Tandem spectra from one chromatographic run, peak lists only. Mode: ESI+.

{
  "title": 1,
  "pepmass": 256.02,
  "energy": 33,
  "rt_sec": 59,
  "msms": {"123.77": 100.00}
}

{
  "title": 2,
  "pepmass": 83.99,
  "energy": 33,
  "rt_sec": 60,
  "msms": {"83.84": 100.00}
}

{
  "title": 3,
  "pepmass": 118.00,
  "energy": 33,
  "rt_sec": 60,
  "msms": {"71.91": 100.00, "117.97": 56.10}
}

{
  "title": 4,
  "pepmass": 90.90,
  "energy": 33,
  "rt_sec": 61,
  "msms": {"91.00": 100.00, "72.77": 2.04, "61.96": 0.52}
}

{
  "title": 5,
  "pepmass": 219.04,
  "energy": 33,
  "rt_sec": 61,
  "msms": {"97.81": 100.00, "201.13": 46.75, "202.00": 45.14, "90.04": 42.36, "173.01": 12.99, "200.36": 12.78, "129.99": 10.16, "122.00": 8.86, "169.91": 7.44, "203.19": 5.40}
}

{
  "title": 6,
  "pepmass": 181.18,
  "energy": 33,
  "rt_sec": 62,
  "msms": {"133.94": 100.00, "132.98": 61.18, "163.00": 26.78, "134.95": 25.05, "162.14": 10.46, "137.99": 6.98, "164.16": 4.26, "131.97": 3.79}
}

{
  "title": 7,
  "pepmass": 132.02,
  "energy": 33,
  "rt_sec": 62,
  "msms": {"132.04": 100.00, "86.85": 4.15, "113.97": 3.31, "68.98": 2.79, "112.86": 0.84}
}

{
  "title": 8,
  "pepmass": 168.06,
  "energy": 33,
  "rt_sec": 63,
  "msms": {"149.87": 100.00}
}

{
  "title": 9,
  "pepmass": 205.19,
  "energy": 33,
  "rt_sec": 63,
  "msms": {"187.02": 100.00, "185.95": 33.76, "170.08": 32.42, "187.99": 9.28, "148.98": 7.09, "169.01": 7.06}
}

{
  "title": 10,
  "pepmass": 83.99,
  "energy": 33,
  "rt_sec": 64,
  "msms": {"83.94": 100.00}
}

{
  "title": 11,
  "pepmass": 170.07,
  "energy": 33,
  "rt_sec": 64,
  "msms": {"123.99": 100.00, "152.96": 28.17}
}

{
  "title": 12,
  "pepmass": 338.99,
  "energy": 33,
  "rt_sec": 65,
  "msms": {"170.10": 100.00, "123.97": 6.94, "152.92": 5.23}
}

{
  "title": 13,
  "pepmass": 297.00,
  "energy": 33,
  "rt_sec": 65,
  "msms": {"148.95": 100.00, "279.15": 12.45, "281.06": 11.47, "278.15": 5.72, "170.04": 3.76}
}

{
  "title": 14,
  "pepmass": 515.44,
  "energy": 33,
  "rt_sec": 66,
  "msms": {"458.33": 100.00, "341.28": 72.61, "432.35": 52.73, "472.33": 35.38, "497.34": 25.29, "459.34": 24.73, "469.39": 15.54, "342.34": 15.11, "284.20": 15.09, "295.31": 12.27}
}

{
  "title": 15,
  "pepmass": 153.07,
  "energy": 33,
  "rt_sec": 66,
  "msms": {"135.90": 100.00, "106.89": 33.74}
}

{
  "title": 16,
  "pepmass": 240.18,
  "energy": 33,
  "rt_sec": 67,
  "msms": {"197.07": 100.00, "211.11": 29.44, "198.07": 13.50, "223.09": 4.82, "212.08": 4.20}
}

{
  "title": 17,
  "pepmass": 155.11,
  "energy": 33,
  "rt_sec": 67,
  "msms": {"136.95": 100.00, "137.90": 85.11, "107.84": 33.40, "108.94": 25.44, "106.95": 8.93, "136.00": 7.79}
}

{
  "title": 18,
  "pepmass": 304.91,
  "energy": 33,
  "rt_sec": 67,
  "msms": {"153.01": 100.00, "136.02": 5.85}
}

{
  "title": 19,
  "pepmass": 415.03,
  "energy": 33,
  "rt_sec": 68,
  "msms": {"263.17": 100.00}
}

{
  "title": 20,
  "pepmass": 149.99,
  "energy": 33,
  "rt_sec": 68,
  "msms": {"133.03": 100.00, "103.94": 32.91, "132.10": 13.09}
}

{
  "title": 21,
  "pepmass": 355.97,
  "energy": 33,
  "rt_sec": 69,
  "msms": {"338.78": 100.00, "177.08": 94.04, "337.48": 4.49}
}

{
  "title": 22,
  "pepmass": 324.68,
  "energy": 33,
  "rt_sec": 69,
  "msms": {"307.32": 100.00, "306.30": 76.81, "111.78": 60.55, "162.97": 60.50, "277.44": 60.11, "291.97": 26.49, "293.03": 25.20, "315.12": 24.78, "295.99": 19.26, "100.09": 18.96}
}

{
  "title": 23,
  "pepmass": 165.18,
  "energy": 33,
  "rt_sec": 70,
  "msms": {"132.98": 100.00, "107.01": 38.40, "106.04": 20.01, "132.00": 13.64, "131.08": 10.00, "121.00": 8.66, "83.84": 5.92, "84.91": 5.35, "134.08": 4.94, "119.88": 3.36}
}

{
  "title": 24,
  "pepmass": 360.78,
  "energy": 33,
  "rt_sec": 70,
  "msms": {"163.06": 100.00, "343.13": 68.90, "342.10": 57.32, "199.08": 46.97, "161.98": 46.04, "314.29": 16.10, "213.10": 15.73, "198.02": 13.98, "317.16": 12.59, "316.07": 10.50}
}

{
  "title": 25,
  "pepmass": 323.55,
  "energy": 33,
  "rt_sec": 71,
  "msms": {"295.01": 100.00, "305.25": 57.62, "304.41": 52.34, "277.78": 33.20, "306.18": 25.90, "279.09": 24.82, "286.64": 22.30, "287.55": 18.31, "262.38": 17.57, "293.21": 16.78}
}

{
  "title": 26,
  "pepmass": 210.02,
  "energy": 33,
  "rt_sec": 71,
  "msms": {"192.84": 100.00, "175.06": 5.64}
}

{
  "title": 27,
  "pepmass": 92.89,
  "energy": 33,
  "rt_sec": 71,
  "msms": {"92.94": 100.00, "91.93": 14.31}
}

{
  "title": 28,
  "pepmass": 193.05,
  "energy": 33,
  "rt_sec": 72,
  "msms": {"174.95": 100.00, "147.04": 6.22}
}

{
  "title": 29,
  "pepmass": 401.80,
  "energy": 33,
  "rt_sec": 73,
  "msms": {"210.01": 100.00, "385.11": 58.40, "392.95": 33.59, "387.09": 24.06, "174.92": 22.92, "192.75": 20.79, "205.16": 18.52, "163.17": 11.98, "383.65": 11.86, "301.17": 11.61}
}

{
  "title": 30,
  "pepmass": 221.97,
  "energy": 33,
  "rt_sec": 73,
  "msms": {"186.84": 100.00, "204.89": 15.48, "204.08": 13.61, "168.95": 10.23, "112.94": 8.69}
}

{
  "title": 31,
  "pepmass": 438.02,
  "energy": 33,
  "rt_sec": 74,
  "msms": {"394.10": 100.00}
}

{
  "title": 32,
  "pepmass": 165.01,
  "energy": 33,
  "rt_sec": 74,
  "msms": {"132.93": 100.00, "106.92": 46.00, "132.09": 21.45, "105.97": 20.63, "130.98": 10.90, "121.02": 10.05, "85.08": 6.57, "83.95": 5.30, "133.98": 5.17, "120.05": 3.09}
}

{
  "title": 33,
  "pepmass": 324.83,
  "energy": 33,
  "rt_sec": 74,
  "msms": {"292.03": 100.00, "163.14": 81.25, "305.78": 23.74, "306.60": 18.76, "307.37": 12.61, "192.12": 11.30, "131.81": 8.03, "292.88": 7.01, "281.15": 4.34, "293.49": 4.09}
}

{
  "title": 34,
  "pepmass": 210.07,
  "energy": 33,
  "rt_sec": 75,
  "msms": {"192.83": 100.00, "175.02": 5.73}
}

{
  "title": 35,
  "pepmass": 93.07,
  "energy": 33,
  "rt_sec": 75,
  "msms": {"92.90": 100.00, "73.88": 3.31, "74.77": 2.60}
}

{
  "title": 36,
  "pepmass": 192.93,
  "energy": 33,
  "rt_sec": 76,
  "msms": {"174.88": 100.00, "146.93": 5.33}
}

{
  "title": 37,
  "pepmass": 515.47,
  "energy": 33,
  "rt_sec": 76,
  "msms": {"469.35": 100.00, "470.35": 25.39, "341.21": 12.40, "458.34": 11.92, "432.22": 9.02, "497.41": 7.16, "472.33": 3.51, "459.40": 3.10}
}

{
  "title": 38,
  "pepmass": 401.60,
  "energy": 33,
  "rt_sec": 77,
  "msms": {"385.33": 100.00, "270.18": 15.11, "368.32": 3.34, "367.37": 3.22}
}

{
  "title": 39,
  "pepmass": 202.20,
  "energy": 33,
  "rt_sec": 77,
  "msms": {"101.90": 100.00, "146.09": 9.39, "61.89": 7.40}
}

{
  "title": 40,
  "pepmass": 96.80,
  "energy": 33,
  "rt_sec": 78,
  "msms": {"96.83": 100.00, "54.89": 0.31}
}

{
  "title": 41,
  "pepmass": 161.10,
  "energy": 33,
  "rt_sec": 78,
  "msms": {"161.09": 100.00, "144.01": 10.00, "106.98": 2.57, "118.02": 2.45, "145.90": 1.65, "130.04": 1.24, "142.90": 1.12, "159.11": 0.80, "133.04": 0.77, "132.11": 0.55}
}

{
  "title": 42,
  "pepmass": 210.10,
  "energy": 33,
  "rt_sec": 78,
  "msms": {"192.92": 100.00, "175.03": 5.61}
}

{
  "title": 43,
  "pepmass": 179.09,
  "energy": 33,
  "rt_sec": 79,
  "msms": {"131.91": 100.00, "148.05": 11.59, "132.96": 8.34, "129.93": 6.77, "160.99": 5.21, "161.95": 4.49, "119.98": 3.79}
}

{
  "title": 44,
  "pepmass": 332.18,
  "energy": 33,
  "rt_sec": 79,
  "msms": {"314.20": 100.00, "315.15": 10.51, "170.12": 8.73, "152.06": 6.28}
}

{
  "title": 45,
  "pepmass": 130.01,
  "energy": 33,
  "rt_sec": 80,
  "msms": {"83.90": 100.00, "129.98": 59.33}
}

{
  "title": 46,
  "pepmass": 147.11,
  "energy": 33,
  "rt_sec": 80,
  "msms": {"129.83": 100.00, "105.92": 45.78, "128.90": 23.58, "147.11": 22.99, "127.96": 11.92, "119.00": 8.05, "100.89": 4.02}
}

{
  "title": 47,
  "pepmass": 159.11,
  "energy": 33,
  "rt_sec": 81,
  "msms": {"159.06": 100.00, "118.03": 3.21, "140.96": 3.21, "132.14": 2.12, "139.87": 1.75, "144.03": 1.13, "131.04": 0.88, "142.05": 0.85, "102.10": 0.55, "129.93": 0.52}
}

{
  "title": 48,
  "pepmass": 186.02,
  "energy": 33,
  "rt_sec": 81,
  "msms": {"168.94": 100.00, "140.02": 21.26, "168.14": 6.20}
}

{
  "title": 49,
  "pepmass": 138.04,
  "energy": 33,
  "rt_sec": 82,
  "msms": {"121.00": 100.00}
}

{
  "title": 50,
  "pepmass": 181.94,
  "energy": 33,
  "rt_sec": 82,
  "msms": {"165.00": 100.00, "135.98": 22.24}
}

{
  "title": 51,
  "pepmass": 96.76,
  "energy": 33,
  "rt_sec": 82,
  "msms": {"96.89": 100.00, "67.98": 0.74}
}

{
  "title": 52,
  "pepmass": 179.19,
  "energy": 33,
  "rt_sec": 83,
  "msms": {"132.02": 100.00, "133.03": 11.30, "147.96": 9.72, "129.98": 7.68, "162.09": 6.15, "161.06": 5.69, "119.92": 4.53}
}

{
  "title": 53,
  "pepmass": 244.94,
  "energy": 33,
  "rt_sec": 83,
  "msms": {"112.92": 100.00}
}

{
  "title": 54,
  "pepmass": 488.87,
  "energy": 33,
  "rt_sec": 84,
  "msms": {"245.02": 100.00, "472.39": 87.99, "428.39": 16.75, "431.35": 7.93, "471.41": 7.26, "470.40": 6.69, "405.31": 5.56, "357.33": 4.27, "469.41": 4.12, "443.75": 3.51}
}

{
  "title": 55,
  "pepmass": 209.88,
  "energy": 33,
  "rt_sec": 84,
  "msms": {"192.88": 100.00, "174.91": 5.87, "177.91": 5.19}
}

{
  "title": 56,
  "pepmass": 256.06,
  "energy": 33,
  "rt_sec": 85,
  "msms": {"238.97": 100.00}
}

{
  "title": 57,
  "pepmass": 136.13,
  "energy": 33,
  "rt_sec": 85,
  "msms": {"118.88": 100.00, "135.94": 14.76, "89.05": 4.78}
}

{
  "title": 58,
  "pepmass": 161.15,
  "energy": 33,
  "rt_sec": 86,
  "msms": {"144.00": 100.00, "106.95": 26.64, "132.04": 7.73, "161.08": 6.63, "105.93": 5.05, "130.02": 4.11}
}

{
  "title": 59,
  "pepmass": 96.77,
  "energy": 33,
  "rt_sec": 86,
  "msms": {"96.81": 100.00, "95.87": 49.27}
}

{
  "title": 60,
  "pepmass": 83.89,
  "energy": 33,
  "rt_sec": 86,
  "msms": {"83.85": 100.00, "82.84": 1.95}
}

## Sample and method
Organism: Nicotiana tabacum
Method: LC-MS positive ion mode, Thermo LTQ
Material: leaf
Strain: White Burley
Project: M-CMV infected Nicotiana tabacum
Repository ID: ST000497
